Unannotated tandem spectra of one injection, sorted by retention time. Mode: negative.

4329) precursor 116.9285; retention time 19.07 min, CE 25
strong [above 50% of base peak]: 116.9282
medium [10-50%]: 73.0291; 99.9255
weak [below 10%]: 71.0499

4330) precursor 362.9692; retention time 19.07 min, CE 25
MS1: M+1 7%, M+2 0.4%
strong [above 50% of base peak]: 202.0788
medium [10-50%]: 118.9923; 168.9894; 202.1008; 318.9798
weak [below 10%]: 202.0439; 202.1075

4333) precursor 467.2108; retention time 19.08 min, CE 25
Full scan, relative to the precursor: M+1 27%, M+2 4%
strong [above 50% of base peak]: 96.9598; 202.0788
weak [below 10%]: 202.1012; 421.2967

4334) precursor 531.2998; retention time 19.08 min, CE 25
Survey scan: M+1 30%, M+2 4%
strong [above 50% of base peak]: 202.0788; 531.2998
weak [below 10%]: 202.1013

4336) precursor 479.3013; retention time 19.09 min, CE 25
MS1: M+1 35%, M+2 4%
strong [above 50% of base peak]: 202.0788
medium [10-50%]: 435.3114; 436.3149; 479.3016
weak [below 10%]: 202.0500; 202.1012

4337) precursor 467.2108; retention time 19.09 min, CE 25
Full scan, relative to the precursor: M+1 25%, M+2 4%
strong [above 50% of base peak]: 96.9599; 202.0788
medium [10-50%]: 421.2958; 422.2991; 467.2108
weak [below 10%]: 98.9557; 202.0502; 202.1011

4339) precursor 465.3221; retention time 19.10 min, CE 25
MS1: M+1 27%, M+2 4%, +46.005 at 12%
strong [above 50% of base peak]: 202.0788; 465.3220
weak [below 10%]: 202.0500; 202.1011

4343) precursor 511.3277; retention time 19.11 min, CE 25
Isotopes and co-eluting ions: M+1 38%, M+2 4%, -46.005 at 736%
strong [above 50% of base peak]: 202.0788
weak [below 10%]: 202.1011; 202.1073

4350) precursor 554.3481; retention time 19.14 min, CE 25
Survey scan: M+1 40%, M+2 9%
strong [above 50% of base peak]: 202.0788
medium [10-50%]: 202.1011; 554.3497
weak [below 10%]: 164.0716; 202.0500

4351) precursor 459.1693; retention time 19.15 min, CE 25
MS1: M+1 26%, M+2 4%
strong [above 50% of base peak]: 202.0788
medium [10-50%]: 459.1704
weak [below 10%]: 202.1012

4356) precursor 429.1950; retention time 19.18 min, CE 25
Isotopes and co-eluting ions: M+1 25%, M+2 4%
strong [above 50% of base peak]: 202.0788; 429.1956
medium [10-50%]: 96.9598; 202.1011
weak [below 10%]: 202.1075

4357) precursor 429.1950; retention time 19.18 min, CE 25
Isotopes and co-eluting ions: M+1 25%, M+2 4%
strong [above 50% of base peak]: 202.0788
medium [10-50%]: 96.9598; 202.1012; 429.1956
weak [below 10%]: 202.1074

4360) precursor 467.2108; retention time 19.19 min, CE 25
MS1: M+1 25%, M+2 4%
strong [above 50% of base peak]: 96.9599; 202.0788
medium [10-50%]: 421.2958; 467.2106
weak [below 10%]: 202.1011

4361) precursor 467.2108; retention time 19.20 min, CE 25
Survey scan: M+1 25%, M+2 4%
strong [above 50% of base peak]: 96.9598; 202.0788
medium [10-50%]: 421.2969; 467.2119
weak [below 10%]: 202.0438; 202.1012; 202.1074; 422.3000

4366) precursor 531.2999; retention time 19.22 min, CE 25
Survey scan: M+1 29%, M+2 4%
strong [above 50% of base peak]: 202.0788; 531.2999
weak [below 10%]: 202.0501; 202.1012

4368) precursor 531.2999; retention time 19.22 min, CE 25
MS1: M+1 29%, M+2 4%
strong [above 50% of base peak]: 202.0788
medium [10-50%]: 202.1014; 531.2998
weak [below 10%]: 202.1074

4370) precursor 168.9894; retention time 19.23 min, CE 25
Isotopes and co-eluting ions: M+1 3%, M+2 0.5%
strong [above 50% of base peak]: 168.9893
weak [below 10%]: 63.0405; 70.0418; 112.0540; 141.9395

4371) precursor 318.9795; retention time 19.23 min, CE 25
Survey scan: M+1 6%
strong [above 50% of base peak]: 168.9893; 202.0788; 318.9798
medium [10-50%]: 118.9923; 202.1012
weak [below 10%]: 169.9926; 202.1075

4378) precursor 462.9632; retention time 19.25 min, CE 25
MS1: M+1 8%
strong [above 50% of base peak]: 202.0788
medium [10-50%]: 202.1012
weak [below 10%]: 202.0499

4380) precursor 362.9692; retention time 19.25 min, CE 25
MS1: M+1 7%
strong [above 50% of base peak]: 168.9893; 202.0788; 318.9797
medium [10-50%]: 118.9923; 202.1012
weak [below 10%]: 202.0497; 202.1072; 202.1145

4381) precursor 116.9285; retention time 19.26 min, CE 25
strong [above 50% of base peak]: 99.9255; 116.9282
medium [10-50%]: 73.0291
weak [below 10%]: 99.0086

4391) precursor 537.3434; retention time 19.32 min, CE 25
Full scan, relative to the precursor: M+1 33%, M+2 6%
strong [above 50% of base peak]: 202.0788
weak [below 10%]: 202.0498; 202.1012; 373.2748

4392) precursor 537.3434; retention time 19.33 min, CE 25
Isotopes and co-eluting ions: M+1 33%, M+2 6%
strong [above 50% of base peak]: 202.0788
weak [below 10%]: 202.0502; 202.1008

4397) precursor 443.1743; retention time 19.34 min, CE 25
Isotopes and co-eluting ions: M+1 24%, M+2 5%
strong [above 50% of base peak]: 202.0788; 443.1743
weak [below 10%]: 202.0500; 202.1012; 202.1074

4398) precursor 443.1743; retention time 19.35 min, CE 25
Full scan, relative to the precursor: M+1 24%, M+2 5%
strong [above 50% of base peak]: 202.0788; 443.1744
weak [below 10%]: 96.9599; 202.0444; 202.0499; 202.1011

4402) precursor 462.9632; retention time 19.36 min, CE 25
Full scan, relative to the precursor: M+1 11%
strong [above 50% of base peak]: 202.0788
medium [10-50%]: 202.1013
weak [below 10%]: 202.0501; 202.1073

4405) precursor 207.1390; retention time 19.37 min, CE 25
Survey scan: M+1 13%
strong [above 50% of base peak]: 202.0788
medium [10-50%]: 202.0499; 207.1390
weak [below 10%]: 202.1012

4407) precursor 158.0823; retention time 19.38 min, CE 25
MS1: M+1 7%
strong [above 50% of base peak]: 158.0821
medium [10-50%]: 58.8453; 59.0637; 81.1732; 87.2616; 113.0605; 114.3556; 122.7558; 123.5491; 138.5664

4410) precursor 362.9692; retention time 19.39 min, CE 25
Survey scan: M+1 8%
strong [above 50% of base peak]: 168.9893; 202.0788
medium [10-50%]: 118.9924; 202.1012; 318.9798
weak [below 10%]: 202.1075

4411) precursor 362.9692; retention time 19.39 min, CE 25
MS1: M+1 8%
strong [above 50% of base peak]: 202.0788
medium [10-50%]: 118.9923; 168.9893; 202.1012; 318.9798
weak [below 10%]: 202.1074

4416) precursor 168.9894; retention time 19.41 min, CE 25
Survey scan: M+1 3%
strong [above 50% of base peak]: 168.9893
weak [below 10%]: 56.2426; 57.2397; 63.7505; 69.0496; 72.2448; 72.6424; 87.6628; 107.8039

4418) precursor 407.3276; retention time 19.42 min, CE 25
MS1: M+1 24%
strong [above 50% of base peak]: 202.0788
weak [below 10%]: 145.0980; 202.0501; 202.1011; 407.3280

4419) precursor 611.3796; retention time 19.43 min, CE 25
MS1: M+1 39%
strong [above 50% of base peak]: 202.0788
medium [10-50%]: 611.3795
weak [below 10%]: 202.0502; 202.1010; 202.8865

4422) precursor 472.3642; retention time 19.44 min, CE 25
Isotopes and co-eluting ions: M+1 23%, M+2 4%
strong [above 50% of base peak]: 202.0788
medium [10-50%]: 202.1012; 283.2646
weak [below 10%]: 202.0443; 202.0499

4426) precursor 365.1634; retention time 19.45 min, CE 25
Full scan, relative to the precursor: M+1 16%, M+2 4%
strong [above 50% of base peak]: 202.0788
medium [10-50%]: 80.9648; 202.1012; 365.1642
weak [below 10%]: 202.0500; 202.8880

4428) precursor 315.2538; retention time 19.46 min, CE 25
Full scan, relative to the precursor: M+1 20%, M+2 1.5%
strong [above 50% of base peak]: 315.2540
medium [10-50%]: 202.0788
weak [below 10%]: 185.1184; 197.1548; 202.1011; 202.1075; 297.2435; 313.2386

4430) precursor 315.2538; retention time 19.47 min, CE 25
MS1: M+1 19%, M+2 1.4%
strong [above 50% of base peak]: 315.2540
medium [10-50%]: 202.0788
weak [below 10%]: 185.1184; 197.1548; 202.1013; 202.1074; 297.2436; 298.2472; 313.2383

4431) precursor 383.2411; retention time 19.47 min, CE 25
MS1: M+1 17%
strong [above 50% of base peak]: 202.0788
weak [below 10%]: 202.0501; 202.1010; 202.1075; 315.2541

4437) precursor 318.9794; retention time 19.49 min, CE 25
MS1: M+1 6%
strong [above 50% of base peak]: 168.9893; 202.0788; 318.9797
medium [10-50%]: 118.9923
weak [below 10%]: 202.1009; 202.1078

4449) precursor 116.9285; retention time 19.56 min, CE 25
strong [above 50% of base peak]: 116.9282
medium [10-50%]: 73.0291; 99.9255

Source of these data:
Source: Homo sapiens
Instrument: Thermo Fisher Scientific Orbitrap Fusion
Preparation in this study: Milk and stool extracted with ice-cold methanol (stool in methanol:water 1:1, bead-beaten), diluted 1:10; reversed-phase Luna C18 LC, Orbitrap Fusion, positive and negative mode, 120,000 resolution.
Material: infant stool
Extract: methanol
Clinical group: maternal vitamin D deficient (25-D <20 ng/mL)
Sample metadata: vitamin d status: Low; sample source: Infant Stool MS Ionization
Dataset: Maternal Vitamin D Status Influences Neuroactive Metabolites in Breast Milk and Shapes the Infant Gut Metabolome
